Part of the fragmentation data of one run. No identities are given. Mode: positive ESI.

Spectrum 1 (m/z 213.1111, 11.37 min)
> 50 %: 213.113 | ≤ 15 %: 147.946

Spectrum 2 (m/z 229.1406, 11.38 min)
> 50 %: 229.142 | ≤ 15 %: 163.958,189.102,119.965,108.045,184.892,148.089,185.166,191.104,204.983

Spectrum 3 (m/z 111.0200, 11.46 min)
> 50 %: 100.012,106.011,97.009 | 15–50 %: 88.001,108.012,101.010,109.005,78.998

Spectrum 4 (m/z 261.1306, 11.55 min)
> 50 %: 261.132 | ≤ 15 %: 80.947,236.897,202.158,138.105,242.060,256.887,216.062

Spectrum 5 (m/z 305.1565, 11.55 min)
> 50 %: 305.155 | 15–50 %: 80.947,212.241,91.054,190.902 | ≤ 15 %: 303.105,254.850,303.138,200.048,265.033,269.859,184.875,236.082

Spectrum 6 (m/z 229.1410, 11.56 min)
> 50 %: 229.138 | ≤ 15 %: 119.972,171.118,211.134,189.111,148.088,182.893,85.027,145.950,145.980,186.128

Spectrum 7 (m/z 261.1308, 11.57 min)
> 50 %: 261.128 | ≤ 15 %: 184.886,180.881,238.883,243.161,187.857,109.028,199.065,251.910,202.060

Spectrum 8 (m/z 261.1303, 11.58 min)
> 50 %: 261.128 | ≤ 15 %: 205.120,91.980,135.045,202.899,206.862,178.005,245.880,245.060,244.137,221.175

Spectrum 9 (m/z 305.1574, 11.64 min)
> 50 %: 305.160 | 15–50 %: 80.948,212.241 | ≤ 15 %: 303.139,247.132,90.977,135.003,162.999,138.908,147.044,233.897,302.923,91.056,162.900,188.904,277.153,242.846,262.887,251.911

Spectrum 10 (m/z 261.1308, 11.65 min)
> 50 %: 261.128 | ≤ 15 %: 163.045,243.882,116.971,238.000,195.852,200.866,205.171,218.838,204.074

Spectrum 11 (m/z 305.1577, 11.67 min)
> 50 %: 305.158 | 15–50 %: 80.947 | ≤ 15 %: 263.144,155.975,198.890,149.021,263.104,107.967,184.892,143.089,280.905,212.234,251.195,103.069,190.905,235.119,262.897,273.901,263.235

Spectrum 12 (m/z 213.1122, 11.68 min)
> 50 %: 213.112 | ≤ 15 %: 154.090,172.980,173.053,89.055

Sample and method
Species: Mus musculus
Instrument: maXis
Dataset: CalTech murine model autism study
Keywords: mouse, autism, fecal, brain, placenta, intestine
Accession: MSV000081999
